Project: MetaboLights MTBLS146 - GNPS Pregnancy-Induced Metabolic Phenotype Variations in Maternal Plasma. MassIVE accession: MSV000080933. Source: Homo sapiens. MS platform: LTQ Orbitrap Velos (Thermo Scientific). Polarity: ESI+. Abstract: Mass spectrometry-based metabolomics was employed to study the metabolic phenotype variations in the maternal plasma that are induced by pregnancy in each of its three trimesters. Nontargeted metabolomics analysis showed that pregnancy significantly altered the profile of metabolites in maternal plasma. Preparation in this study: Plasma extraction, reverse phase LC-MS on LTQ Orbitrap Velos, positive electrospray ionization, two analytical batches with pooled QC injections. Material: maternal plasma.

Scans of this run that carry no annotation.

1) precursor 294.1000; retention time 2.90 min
Ion at 160.0582, int. 100
Ion at 161.0540, int. 75
Ion at 132.1095, int. 16
Ion at 248.1299, int. 12
Ion at 133.0762, int. 9
Ion at 247.1071, int. 6

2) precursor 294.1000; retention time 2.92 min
Ion at 160.0747, int. 100
Ion at 161.0690, int. 74
Ion at 132.0982, int. 17
Ion at 248.1621, int. 11
Ion at 133.1093, int. 10
Ion at 247.1483, int. 6

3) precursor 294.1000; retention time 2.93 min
Ion at 160.0653, int. 100
Ion at 161.0281, int. 53
Ion at 132.0669, int. 17
Ion at 247.1130, int. 7
Ion at 248.1177, int. 7
Ion at 133.0888, int. 7

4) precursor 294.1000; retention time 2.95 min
Ion at 160.1274, int. 100
Ion at 161.1062, int. 77
Ion at 132.1270, int. 19
Ion at 248.1900, int. 13
Ion at 133.1222, int. 10
Ion at 247.1486, int. 6

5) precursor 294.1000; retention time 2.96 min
Ion at 160.0913, int. 100
Ion at 161.0701, int. 66
Ion at 132.1226, int. 18
Ion at 248.1756, int. 10
Ion at 133.0953, int. 9
Ion at 247.1326, int. 7

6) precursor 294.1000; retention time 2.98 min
Ion at 160.0492, int. 100
Ion at 161.0620, int. 62
Ion at 132.0827, int. 17
Ion at 248.1313, int. 10
Ion at 133.1036, int. 8
Ion at 247.1541, int. 6

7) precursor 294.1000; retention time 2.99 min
Ion at 160.1006, int. 100
Ion at 161.0786, int. 63
Ion at 132.1305, int. 17
Ion at 248.1717, int. 10
Ion at 133.1003, int. 8
Ion at 247.1684, int. 7

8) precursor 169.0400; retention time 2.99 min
Ion at 141.0274, int. 100
Ion at 152.0019, int. 36
Ion at 151.0823, int. 12
Ion at 126.0407, int. 8
Ion at 127.0710, int. 6
Ion at 109.1242, int. 3
Ion at 141.9820, int. 3
Ion at 125.1554, int. 2

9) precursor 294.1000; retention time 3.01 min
Ion at 160.0857, int. 100
Ion at 161.0507, int. 61
Ion at 132.0937, int. 17
Ion at 248.1445, int. 11
Ion at 133.0972, int. 9
Ion at 247.1332, int. 9

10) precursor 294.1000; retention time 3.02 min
Ion at 160.0855, int. 100
Ion at 161.0564, int. 80
Ion at 132.0861, int. 18
Ion at 248.1348, int. 13
Ion at 133.1200, int. 10
Ion at 247.1333, int. 6

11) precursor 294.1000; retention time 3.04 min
Ion at 160.0841, int. 100
Ion at 161.0990, int. 66
Ion at 132.1280, int. 18
Ion at 248.1581, int. 11
Ion at 133.1172, int. 8
Ion at 247.1375, int. 7

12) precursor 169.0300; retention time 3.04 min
Ion at 141.0302, int. 100
Ion at 152.0200, int. 36
Ion at 151.0514, int. 10
Ion at 126.0591, int. 8
Ion at 127.0743, int. 6
Ion at 142.0539, int. 3
Ion at 109.1472, int. 2

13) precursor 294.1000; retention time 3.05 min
Ion at 160.0898, int. 100
Ion at 161.0646, int. 42
Ion at 132.0816, int. 16
Ion at 247.1404, int. 8
Ion at 248.1404, int. 6
Ion at 133.0966, int. 5

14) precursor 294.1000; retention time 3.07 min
Ion at 160.0571, int. 100
Ion at 161.0655, int. 89
Ion at 132.1000, int. 19
Ion at 248.1375, int. 13
Ion at 133.0723, int. 12
Ion at 247.1408, int. 6

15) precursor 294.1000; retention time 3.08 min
Ion at 160.0861, int. 100
Ion at 161.0498, int. 54
Ion at 132.0829, int. 17
Ion at 248.1078, int. 8
Ion at 247.1108, int. 7
Ion at 133.0856, int. 6

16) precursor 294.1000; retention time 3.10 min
Ion at 160.0921, int. 100
Ion at 161.0604, int. 46
Ion at 132.0625, int. 17
Ion at 248.1365, int. 8
Ion at 247.1401, int. 8
Ion at 133.0711, int. 6

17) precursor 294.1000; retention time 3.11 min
Ion at 160.0257, int. 100
Ion at 161.0227, int. 60
Ion at 132.0820, int. 17
Ion at 248.1207, int. 10
Ion at 133.0509, int. 8
Ion at 247.1141, int. 7

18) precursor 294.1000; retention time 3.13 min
Ion at 160.1113, int. 100
Ion at 161.0425, int. 73
Ion at 132.0790, int. 18
Ion at 248.1131, int. 13
Ion at 133.0832, int. 10
Ion at 247.1719, int. 6

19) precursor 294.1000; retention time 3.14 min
Ion at 160.0648, int. 100
Ion at 161.0412, int. 67
Ion at 132.0582, int. 20
Ion at 248.1356, int. 10
Ion at 133.0506, int. 9
Ion at 247.1285, int. 6

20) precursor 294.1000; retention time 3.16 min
Ion at 160.0914, int. 100
Ion at 161.0501, int. 54
Ion at 132.1203, int. 17
Ion at 248.1618, int. 8
Ion at 133.1308, int. 7
Ion at 247.1581, int. 6

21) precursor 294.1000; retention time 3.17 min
Ion at 160.0693, int. 100
Ion at 161.0544, int. 58
Ion at 132.0752, int. 16
Ion at 248.1516, int. 11
Ion at 247.1482, int. 7
Ion at 133.0761, int. 7

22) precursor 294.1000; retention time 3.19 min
Ion at 160.0851, int. 100
Ion at 161.0474, int. 59
Ion at 132.1097, int. 18
Ion at 248.1522, int. 10
Ion at 133.1027, int. 8
Ion at 247.1173, int. 7

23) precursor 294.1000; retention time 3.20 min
Ion at 160.0856, int. 100
Ion at 161.0749, int. 77
Ion at 132.1114, int. 18
Ion at 248.1359, int. 12
Ion at 133.1066, int. 9
Ion at 247.1415, int. 7

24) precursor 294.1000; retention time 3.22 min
Ion at 160.0710, int. 100
Ion at 161.0495, int. 54
Ion at 132.0718, int. 18
Ion at 248.1410, int. 8
Ion at 247.1331, int. 7
Ion at 133.0686, int. 6

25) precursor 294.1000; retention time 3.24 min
Ion at 160.1056, int. 100
Ion at 161.0570, int. 75
Ion at 132.0837, int. 18
Ion at 248.1478, int. 12
Ion at 133.0952, int. 9
Ion at 247.1299, int. 6

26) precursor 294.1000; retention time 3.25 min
Ion at 160.0960, int. 100
Ion at 161.0737, int. 66
Ion at 132.0925, int. 20
Ion at 248.1842, int. 10
Ion at 133.1051, int. 8
Ion at 247.2384, int. 7

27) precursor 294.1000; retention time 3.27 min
Ion at 160.0670, int. 100
Ion at 161.0180, int. 45
Ion at 132.0557, int. 17
Ion at 247.1255, int. 8
Ion at 248.1052, int. 6
Ion at 133.0777, int. 5

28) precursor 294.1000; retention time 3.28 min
Ion at 160.0800, int. 100
Ion at 161.0446, int. 52
Ion at 132.0981, int. 17
Ion at 247.1053, int. 8
Ion at 248.1404, int. 7
Ion at 133.0883, int. 6

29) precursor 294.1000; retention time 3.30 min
Ion at 160.0862, int. 100
Ion at 161.0605, int. 55
Ion at 132.1192, int. 17
Ion at 248.1811, int. 8
Ion at 247.1724, int. 7
Ion at 133.1078, int. 7

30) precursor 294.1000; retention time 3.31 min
Ion at 160.1181, int. 100
Ion at 161.0684, int. 75
Ion at 132.1070, int. 19
Ion at 248.1310, int. 10
Ion at 133.0903, int. 10
Ion at 247.1155, int. 7
